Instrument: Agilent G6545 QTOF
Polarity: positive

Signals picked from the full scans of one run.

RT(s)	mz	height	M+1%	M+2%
65	317.120	2.9e3	-	-
66	267.207	3.0e3	-	-
66	120.081	1.1e4	-	-
66	262.192	5.9e3	28	-
66	357.116	4.7e3	-	-
67	319.137	4.0e3	-	-
67	105.034	3.3e3	-	-
67	373.091	2.8e3	-	-
67	120.044	3.4e3	-	-
68	110.009	1.2e4	-	-
68	180.102	8.7e3	14	-
68	218.104	4.7e3	-	-
68	134.045	4.3e3	-	-
68	322.090	2.8e3	-	-
69	139.964	6.4e3	-	-
69	207.074	3.7e3	-	-
69	638.244	3.3e3	46	-
70	191.155	9.6e3	21	-
70	185.092	3.1e3	-	-
70	120.969	1.2e4	-	-
70	435.129	8.8e3	-	-
70	260.176	6.2e3	-	-
71	410.218	1.7e4	27	-
71	206.917	3.2e3	-	-
72	130.159	1.6e4	11	-
72	540.171	4.7e3	28	-
72	136.075	5.5e3	-	-
72	309.108	4.0e3	-	-
73	165.046	5.9e3	-	-
74	102.091	9.6e3	-	-
74	152.107	5.6e3	-	-
74	381.115	8.0e3	22	-
74	246.134	6.2e3	24	-
74	131.129	4.5e3	-	-
74	218.117	2.9e3	-	-
75	176.109	3.9e3	-	-
75	174.149	3.8e3	-	-
75	397.089	3.6e3	-	-
76	301.126	8.7e3	-	-
77	351.067	3.1e3	-	-
77	344.134	8.2e3	23	-
77	399.165	3.8e3	37	-
78	147.044	1.5e4	-	-
78	383.042	1.4e4	19	-
78	149.060	1.1e4	15	-
78	353.081	4.5e3	-	-
78	119.049	4.4e3	-	-
78	453.137	2.9e3	-	-
78	251.140	6.5e3	-	-
78	381.028	4.0e3	31	-
78	413.075	4.0e3	-	-
78	434.202	3.7e3	-	-
78	346.149	3.5e3	-	-
78	309.181	3.2e3	-	-
79	165.053	8.8e3	14	-
79	367.074	3.5e3	-	-
79	184.039	3.2e3	-	-
80	355.136	1.4e4	19	-
80	110.070	3.0e3	-	-
80	355.079	1.2e4	22	12
80	613.208	4.0e3	36	-
80	155.070	3.9e3	-	-
80	168.102	2.9e3	-	-
81	138.065	1.6e4	12	8
81	229.155	1.1e4	18	-
81	262.155	7.2e3	-	-
82	158.999	1.4e4	-	-
82	185.042	1.0e4	-	-
82	145.049	9.0e3	-	-
82	342.116	5.9e3	-	-
82	201.007	5.6e3	-	-
82	282.155	1.7e4	16	-
82	141.022	1.5e4	-	-
82	174.969	1.0e4	-	-
82	377.178	9.5e3	-	-
82	180.087	5.2e3	-	-
82	143.019	4.4e3	-	-
82	318.040	3.6e3	-	-
82	114.947	3.4e3	-	-
82	405.143	3.2e3	-	-
83	319.048	1.6e4	17	11
83	253.191	7.5e3	18	-
83	216.979	4.6e3	-	-
83	258.006	3.8e3	-	-
83	156.995	3.5e3	-	-
83	265.154	2.9e3	-	-
83	335.092	6.9e3	-	-
83	182.049	4.8e3	-	-
83	109.028	2.9e3	-	-
84	468.223	5.2e3	-	-
84	348.124	3.0e3	-	-
85	307.153	1.1e4	35	-
87	165.047	3.7e3	-	-
87	424.197	8.8e3	-	-
87	314.162	3.6e3	-	-
88	570.182	5.2e3	30	-
88	349.183	1.2e4	19	-
88	104.009	6.8e3	-	-
88	230.890	6.2e3	-	-
89	592.165	3.3e3	33	-
89	247.943	3.1e3	-	-
89	127.943	3.0e3	-	-
90	344.228	1.4e4	19	-
90	324.661	7.5e3	41	-
90	327.200	6.4e3	18	-
90	597.180	3.0e3	59	-
90	425.196	2.8e3	-	-
91	331.137	8.5e3	21	-
91	278.107	3.5e3	-	-
91	115.932	3.2e3	-	-
91	433.134	1.8e4	22	-
91	313.163	5.5e3	-	-
91	246.863	3.3e3	-	-
91	347.111	3.1e3	-	-
91	546.197	2.8e3	37	-
92	455.117	1.1e4	23	-
92	127.039	9.0e3	-	-
92	256.027	7.1e3	-	-
92	203.050	4.3e3	-	-
92	562.228	3.1e3	36	-
93	199.028	4.8e3	-	-
93	317.157	4.6e3	-	-
93	371.129	3.3e3	-	-
93	262.155	6.7e3	-	-
94	449.163	4.6e3	-	-
94	250.180	9.4e3	-	-
94	475.215	7.1e3	25	-
94	380.686	5.7e3	-	-
94	351.104	3.2e3	-	-
95	343.136	1.2e4	22	-
95	345.116	9.0e3	18	-
95	617.147	3.9e3	-	-
95	337.090	3.7e3	-	-
95	363.163	3.5e3	-	-
95	353.122	3.2e3	-	-
95	265.189	2.8e3	-	-
95	295.151	1.3e4	-	-
95	337.669	1.0e4	43	-
95	606.218	6.1e3	34	-
95	246.134	5.3e3	22	-
95	285.279	4.6e3	27	-
95	373.130	4.4e3	-	-
95	705.200	3.6e3	37	-
95	327.194	3.6e3	-	-
96	371.161	1.1e4	-	-
96	595.166	6.4e3	29	-
96	301.126	6.2e3	23	-
96	419.153	5.9e3	23	-
96	162.041	5.4e3	-	-
96	640.223	5.1e3	-	-
96	103.054	4.0e3	-	-
96	381.189	3.0e3	-	-
96	114.946	2.8e3	-	-
96	357.152	1.8e4	20	-
96	105.034	6.9e3	-	-
96	345.149	3.8e3	-	-
97	411.037	1.7e4	23	-
97	248.985	7.9e3	18	15
97	654.239	7.1e3	36	-
97	238.071	4.9e3	-	-
97	385.146	3.2e3	-	-
97	767.147	3.2e3	51	-
97	131.050	6.9e3	17	-
97	376.093	4.7e3	40	-
97	522.233	3.7e3	32	-
97	246.158	2.9e3	-	-
98	198.037	1.5e4	25	-
98	149.060	1.1e4	-	-
98	145.029	1.0e4	-	-
98	117.033	7.6e3	-	-
98	441.070	7.1e3	22	-
98	174.969	6.1e3	-	-
98	217.047	3.0e3	-	-
98	622.213	1.9e4	36	22
98	303.264	6.9e3	-	-
98	134.036	4.1e3	-	-
98	457.043	3.9e3	-	-
98	233.013	3.6e3	-	-
98	410.031	3.1e3	-	-
99	283.202	1.2e4	21	-
99	123.966	1.1e4	-	-
99	765.221	6.9e3	-	-
99	427.084	3.6e3	-	-
99	721.231	1.3e4	43	13
99	137.964	6.6e3	-	-
99	185.042	6.5e3	-	-
99	200.128	5.6e3	-	-
99	655.285	5.4e3	-	-
99	663.190	3.5e3	36	-
100	303.143	3.4e3	-	-
100	387.163	5.5e3	27	-
100	246.197	4.4e3	-	-
100	244.181	3.9e3	-	-
101	307.079	1.3e4	16	-
101	163.076	6.5e3	19	-
101	248.129	3.0e3	-	-
102	339.142	5.4e3	-	-
102	207.065	5.3e3	-	-
102	425.087	4.1e3	21	-
102	181.086	3.5e3	-	-
102	287.055	3.0e3	-	-
102	317.280	1.1e4	-	-
102	179.991	6.8e3	-	-
103	120.954	3.8e3	-	-
103	457.110	4.5e3	-	-
104	648.191	3.7e3	40	-
104	647.159	3.2e3	-	-
104	318.281	3.0e3	-	-
104	249.160	1.4e4	15	-
104	345.150	6.1e3	25	-
104	349.126	4.7e3	28	-
105	625.178	3.6e3	-	-
105	267.207	3.8e3	-	-
105	238.050	3.5e3	-	-
106	459.126	7.3e3	32	-
106	229.045	5.1e3	34	-
106	329.157	1.9e4	17	-
106	385.176	1.2e4	28	-
106	629.270	1.0e4	38	11
106	245.186	6.9e3	-	-
106	491.065	5.2e3	32	-
106	419.135	3.8e3	38	-
106	507.108	3.0e3	-	-
106	215.127	3.0e3	-	-
106	107.949	2.8e3	-	-
107	315.142	1.5e4	16	-
107	577.168	8.6e3	31	-
107	283.060	7.4e3	19	-
107	279.171	6.7e3	-	-
107	124.039	5.8e3	-	-
107	485.142	7.4e3	27	-
107	339.105	4.5e3	-	-
107	499.642	3.6e3	57	-
107	556.239	3.4e3	33	-
107	521.202	3.0e3	-	-
108	605.086	1.2e4	30	58
108	344.168	6.2e3	-	-
108	423.126	4.3e3	-	-
108	425.155	1.2e4	-	-
108	255.065	7.9e3	25	-
108	292.202	7.2e3	22	-
108	273.077	6.7e3	-	-
109	435.129	6.4e3	23	-
109	618.167	6.1e3	-	-
109	426.174	5.4e3	-	-
109	321.061	3.2e3	-	-
109	481.142	3.1e3	-	-
109	387.201	1.2e4	25	-
109	225.149	6.5e3	-	-
109	449.163	5.7e3	24	-
109	227.070	4.1e3	-	-
109	227.150	3.2e3	-	-
110	333.275	4.9e3	-	-
110	203.140	3.2e3	-	-
110	237.048	3.1e3	-	-
110	636.228	8.1e3	38	-
110	299.110	5.9e3	-	-
110	859.299	5.9e3	46	-
110	453.137	3.5e3	-	-
110	829.215	3.1e3	43	-
111	393.210	1.7e4	20	-
111	377.146	1.5e4	23	-
111	309.007	9.2e3	-	-
111	371.228	5.6e3	-	-
111	639.192	5.3e3	-	-
111	505.043	1.9e4	29	11
111	342.990	9.2e3	23	11
111	668.254	8.3e3	42	-
111	661.173	7.3e3	38	-
111	666.202	7.0e3	36	-
111	162.041	6.9e3	-	-
111	451.123	6.6e3	25	-
111	127.039	6.5e3	-	-
111	793.105	6.0e3	47	-
111	324.980	4.6e3	-	-
112	470.098	1.4e4	45	-
112	327.018	1.2e4	19	-
112	544.218	1.1e4	33	-
112	535.076	1.0e4	25	-
112	695.154	7.0e3	66	-
112	601.091	6.6e3	38	-
112	504.036	5.6e3	-	-
112	777.133	3.9e3	47	-
112	396.202	3.5e3	-	-
112	153.019	3.3e3	-	-
112	653.220	3.0e3	-	-
112	295.152	1.4e4	17	13
112	638.244	1.0e4	39	-
112	149.023	6.4e3	-	-
112	311.052	5.8e3	21	-
112	145.050	5.7e3	-	-
112	454.208	5.4e3	30	-
112	514.228	5.1e3	31	-
112	407.169	3.6e3	-	-
113	302.160	8.6e3	-	-
113	376.101	7.1e3	-	-
113	509.269	6.6e3	37	-
113	623.122	5.9e3	-	-
113	1025.288	4.0e3	66	-
114	313.163	1.1e4	19	-
114	335.134	6.3e3	27	-
114	177.112	4.2e3	-	-
114	437.097	3.1e3	-	-
114	353.144	2.8e3	-	-
114	375.127	1.7e4	-	-
114	370.171	9.6e3	-	-
114	609.181	5.8e3	37	-
114	377.103	5.6e3	-	-
114	407.063	5.2e3	27	-
114	285.076	3.6e3	-	-
115	205.134	1.0e4	16	-
115	267.171	6.6e3	-	-
115	447.129	6.1e3	29	-
115	360.108	5.6e3	32	-
115	196.050	4.9e3	-	-
115	647.137	4.8e3	33	-
115	159.101	4.2e3	-	-
115	838.196	3.8e3	-	-
115	120.081	3.6e3	-	-
115	343.136	1.9e4	18	-
115	251.175	4.0e3	-	-
115	605.186	3.5e3	-	-
115	425.121	3.2e3	-	-
115	407.185	2.9e3	-	-
116	319.116	2.0e4	15	11
116	252.087	6.7e3	-	-
116	119.107	5.6e3	-	-
116	370.114	4.4e3	-	-
116	615.254	4.2e3	34	-
116	281.160	3.6e3	-	-
116	202.086	3.1e3	-	-
116	280.122	2.0e4	15	6
116	727.171	3.8e3	46	-
116	298.187	3.6e3	-	-
116	305.118	2.8e3	-	-
116	160.057	2.8e3	-	-
117	720.249	7.3e3	41	-
117	383.131	4.7e3	-	-
117	283.202	4.2e3	-	-
117	476.100	4.2e3	30	-
117	134.045	3.2e3	-	-
117	638.152	9.1e3	35	12
117	373.130	6.6e3	-	-
117	482.202	3.7e3	31	-
118	295.050	4.7e3	-	-
118	379.137	7.4e3	24	-
118	664.296	7.3e3	-	-
118	346.091	5.7e3	26	-
118	131.049	5.0e3	-	-
118	423.126	4.9e3	-	-
118	626.175	3.6e3	-	-
118	645.266	2.9e3	42	-
119	624.193	6.5e3	36	-
119	163.040	6.2e3	-	-
119	105.034	4.0e3	-	-
119	232.119	3.9e3	-	-
119	446.165	3.3e3	-	-
119	506.201	2.9e3	-	-
119	505.134	8.4e3	31	-
119	207.149	4.9e3	-	-
119	287.055	4.7e3	-	-
119	616.205	4.3e3	40	-
119	291.180	3.2e3	-	-
120	535.107	7.9e3	30	-
120	527.116	5.7e3	24	-
120	355.172	4.9e3	-	-
120	325.071	4.9e3	26	-
120	693.207	3.4e3	46	-
120	195.149	3.4e3	-	-
120	435.187	8.3e3	20	-
120	637.139	5.7e3	-	-
120	343.082	4.9e3	26	-
120	559.056	4.1e3	-	-
120	665.297	2.9e3	-	-
121	434.202	9.1e3	-	-
121	734.265	5.1e3	47	-
121	750.260	7.8e3	38	-
121	518.186	4.0e3	33	-
121	362.100	3.8e3	-	-
121	407.096	3.7e3	-	-
121	256.191	3.4e3	-	-
122	401.122	6.9e3	-	-
122	591.147	6.5e3	35	-
122	399.261	4.5e3	31	-
122	661.180	3.5e3	-	-
122	171.100	3.4e3	-	-
122	380.192	3.4e3	-	-
122	607.117	2.8e3	43	-
122	369.153	6.3e3	26	-
122	427.267	6.1e3	51	-
122	503.118	5.8e3	32	-
122	359.131	4.2e3	-	-
122	239.140	3.1e3	-	-
123	219.149	1.2e4	20	-
123	853.525	5.9e3	44	-
123	663.196	5.8e3	38	-
123	825.242	5.5e3	40	-
123	447.140	5.3e3	-	-
123	223.095	4.0e3	-	-
123	524.212	1.0e4	35	-
